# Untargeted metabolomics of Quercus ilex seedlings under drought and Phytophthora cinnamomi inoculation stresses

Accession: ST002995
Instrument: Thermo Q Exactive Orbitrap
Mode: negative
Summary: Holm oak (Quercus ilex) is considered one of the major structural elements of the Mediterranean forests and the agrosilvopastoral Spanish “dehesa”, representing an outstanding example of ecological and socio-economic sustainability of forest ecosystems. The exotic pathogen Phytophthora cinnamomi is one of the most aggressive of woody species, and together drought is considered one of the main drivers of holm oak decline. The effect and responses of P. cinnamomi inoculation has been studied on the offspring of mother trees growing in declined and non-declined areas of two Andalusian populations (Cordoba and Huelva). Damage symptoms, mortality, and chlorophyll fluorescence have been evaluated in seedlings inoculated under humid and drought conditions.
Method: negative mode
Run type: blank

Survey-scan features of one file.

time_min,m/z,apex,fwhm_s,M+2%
1.03,113.5549,7.9e5,4,-
1.03,112.4201,7.8e5,2,-
1.03,97.4221,1.7e5,4,-
1.05,89.0243,1.1e6,3,-
1.05,96.5194,1.6e5,8,-
1.06,112.4219,2.5e5,2,-
1.07,87.0086,8.9e5,4,-
1.07,113.5540,5.6e5,2,-
1.07,89.0243,1.2e6,2,-
1.07,75.0086,6.3e5,2,-
1.10,113.5535,4.7e5,1,-
1.11,153.8684,1.6e5,20,-
1.11,112.4202,7.8e5,3,-
1.11,97.4226,1.8e5,5,-
1.12,113.5548,7.8e5,2,-
1.13,113.5552,4.9e5,1,-
1.13,256.8733,3.5e5,85,-
1.14,206.8989,1.8e5,112,-
1.14,112.9895,2.0e6,6,-
1.16,87.0086,7.6e5,3,-
1.16,202.9067,2.4e5,121,-
1.16,89.0243,1.2e6,4,-
1.16,75.0086,6.9e5,5,-
1.16,113.5564,3.6e5,3,-
1.17,300.8895,1.7e5,81,-
1.17,164.9474,2.0e5,46,-
1.18,232.9019,1.9e5,59,-
1.18,112.9895,1.9e6,7,-
1.18,113.0242,4.4e5,5,-
1.19,112.4201,4.9e5,4,-
1.19,87.0086,7.0e5,2,-
1.19,75.0086,6.9e5,5,-
1.20,112.4189,5.8e5,2,-
1.22,113.5559,5.7e5,6,-
1.22,142.9748,2.4e6,3,-
1.22,89.0243,1.2e6,2,-
1.22,87.0086,7.4e5,2,-
1.22,112.4209,5.4e5,5,-
1.23,113.5540,5.7e5,4,-
1.23,102.9566,4.7e5,10,-
1.26,96.9662,4.6e5,4,-
1.27,89.0243,1.1e6,2,-
1.27,112.4180,2.6e5,1,-
1.28,87.0086,7.7e5,6,-
1.28,112.9894,2.1e6,7,-
1.28,75.0086,8.0e5,5,-
1.28,112.4220,2.5e5,2,-
1.29,142.9748,2.3e6,3,-
1.29,113.5559,5.2e5,2,-
1.29,203.9058,2.3e5,83,-
1.30,112.9467,2.9e5,7,-
1.31,113.5547,7.1e5,2,-
1.31,112.4200,6.8e5,2,-
1.31,97.4220,1.5e5,3,-
1.31,96.5206,1.5e5,3,-
1.32,98.9737,7.2e5,9,-
1.32,112.9715,2.4e5,2,-
1.32,315.8633,1.8e5,31,-
1.34,89.0243,1.2e6,5,-
1.34,98.9736,6.6e5,2,-
1.35,75.0086,7.1e5,3,-
1.35,112.9594,1.7e5,4,-
1.35,112.4182,5.2e5,1,-
1.35,113.5563,5.0e5,1,-
1.38,98.9736,6.5e5,2,-
1.40,389.8508,3.3e5,100,-
1.41,413.8215,1.6e5,72,-
1.42,117.9285,1.3e6,49,-
1.42,89.0243,1.2e6,2,-
1.42,96.9600,2.8e6,4,-
1.42,112.4196,8.4e5,3,-
1.42,113.5545,8.1e5,3,-
1.42,98.9736,6.9e5,3,-
1.42,284.8419,2.0e5,30,-
1.42,97.4217,1.8e5,1,-
1.42,96.5197,1.8e5,3,-
1.44,102.9566,5.1e5,16,-
1.44,142.9748,2.4e6,12,-
1.44,89.0243,1.2e6,3,-
1.44,112.4178,3.5e5,3,-
1.47,112.4208,4.7e5,5,-
1.49,87.0086,7.5e5,5,-
1.49,196.9406,5.2e5,215,-
1.49,231.8842,2.4e5,59,-
1.49,283.8342,1.7e5,46,-
1.51,112.4184,2.5e5,4,-
1.51,112.9984,2.1e5,5,-
1.53,89.0243,1.1e6,2,-
1.54,112.4188,4.3e5,2,-
1.55,113.5537,5.1e5,4,-
1.55,113.5553,4.2e5,4,-
1.55,112.4215,4.0e5,5,-
1.56,96.9600,2.5e6,4,-
1.56,89.0243,1.1e6,3,-
1.57,96.9600,2.5e6,3,-
1.57,87.0086,7.4e5,3,-
1.57,162.9822,3.0e5,15,-
1.59,112.9462,3.2e5,5,-
1.59,118.9925,2.2e5,13,-
1.59,205.9017,2.1e5,102,-
1.62,87.0086,7.3e5,3,-
1.62,225.8969,6.7e5,214,-
1.62,227.8939,2.3e5,75,-
1.62,194.8731,1.5e5,21,-
1.62,112.4207,6.5e5,2,-
1.62,231.8628,5.7e5,160,-
1.62,97.4214,1.5e5,2,-
1.63,199.9357,3.6e5,176,-
1.63,98.9736,7.3e5,4,-
1.63,75.0086,6.6e5,3,-
1.64,112.4186,3.1e5,4,-
1.65,112.4227,2.4e5,2,-
1.65,96.9600,2.6e6,5,-
1.67,142.9748,2.5e6,10,-
1.67,89.0243,1.2e6,6,-
1.68,113.5541,6.8e5,7,-
1.68,112.4206,6.7e5,6,-
1.68,96.5199,1.5e5,6,-
1.69,98.9736,7.2e5,5,-
1.71,75.0086,6.7e5,2,-
1.71,205.9356,3.9e5,173,-
1.72,113.5573,2.4e5,2,-
1.72,87.0086,7.6e5,4,-
1.73,142.9748,2.3e6,9,-
1.74,89.0243,1.2e6,4,-
1.74,75.0086,7.3e5,2,-
1.75,96.9600,2.4e6,8,-
1.76,113.5554,7.0e5,3,-
1.76,112.4198,6.9e5,3,-
1.77,112.9817,2.6e6,5,-
1.78,281.8453,1.9e5,78,-
1.80,89.0243,1.2e6,2,-
1.81,112.4191,6.9e5,3,-
1.81,96.5202,1.5e5,4,-
1.83,112.4215,4.5e5,3,-
1.84,89.0243,1.1e6,6,-
1.84,75.0086,7.1e5,5,-
1.85,87.0086,7.4e5,3,-
1.85,98.9736,7.0e5,4,-
1.85,113.5542,6.7e5,5,-
1.85,112.4201,5.7e5,4,-
1.91,98.9736,6.4e5,5,-
1.91,97.4224,1.5e5,5,-
1.92,75.0086,6.8e5,6,-
1.94,113.5549,7.2e5,8,-
1.94,112.4208,5.8e5,5,-
1.95,174.9557,2.7e6,1,-
1.95,278.8983,4.3e5,3,-
1.95,113.0241,3.2e5,6,-
1.95,208.9165,2.8e5,2,-
1.95,242.9429,2.1e5,3,-
1.95,248.9089,2.1e5,3,-
1.96,164.9268,2.8e5,3,-
1.98,194.8989,1.7e5,70,-
1.99,98.9736,6.2e5,2,-
1.99,112.4211,5.1e5,2,-
1.99,89.0243,1.1e6,4,-
1.99,87.0086,7.3e5,15,-
1.99,261.8505,2.1e5,153,-
2.00,113.5557,4.8e5,4,-
2.01,113.5560,5.5e5,2,-
2.02,113.5549,8.5e5,2,-
2.02,112.4195,8.4e5,3,-
2.02,97.4221,1.9e5,2,-
2.02,96.5196,1.8e5,2,-
2.04,163.9410,2.1e5,71,-
2.05,307.8554,2.6e5,169,-
2.05,113.5535,3.9e5,5,-
2.06,89.0243,1.1e6,2,-
2.06,112.4188,5.2e5,2,-
2.06,113.5562,5.1e5,3,-
2.07,98.9736,7.0e5,5,-
2.08,89.0243,1.1e6,4,-
2.09,75.0086,7.0e5,5,-
2.09,112.9466,2.3e5,5,-
2.12,186.8652,3.4e5,143,-
2.13,112.4197,5.2e5,4,-
2.13,112.9895,1.9e6,8,-
2.13,87.0086,7.7e5,3,-
2.15,89.0243,1.1e6,4,-
2.16,113.5552,9.2e5,3,-
2.16,98.9736,6.6e5,10,-
2.16,96.5197,2.0e5,3,-
2.16,97.4225,1.9e5,3,-
2.16,112.4217,4.0e5,2,-
2.17,112.4205,4.9e5,3,-
2.19,113.5563,5.8e5,2,-
2.19,75.0086,7.0e5,2,-
2.20,87.0086,6.8e5,3,-
2.22,112.4222,3.2e5,2,-
2.23,89.0243,1.1e6,3,-
2.23,113.5544,8.1e5,3,-
2.23,96.5205,1.8e5,4,-
2.25,112.4209,5.9e5,5,-
2.25,113.5577,2.2e5,2,-
2.27,89.0243,1.1e6,2,-
2.29,112.4197,5.9e5,3,-
2.29,113.5553,5.9e5,3,-
2.30,89.0243,1.1e6,2,-
2.30,164.9474,1.6e5,32,-
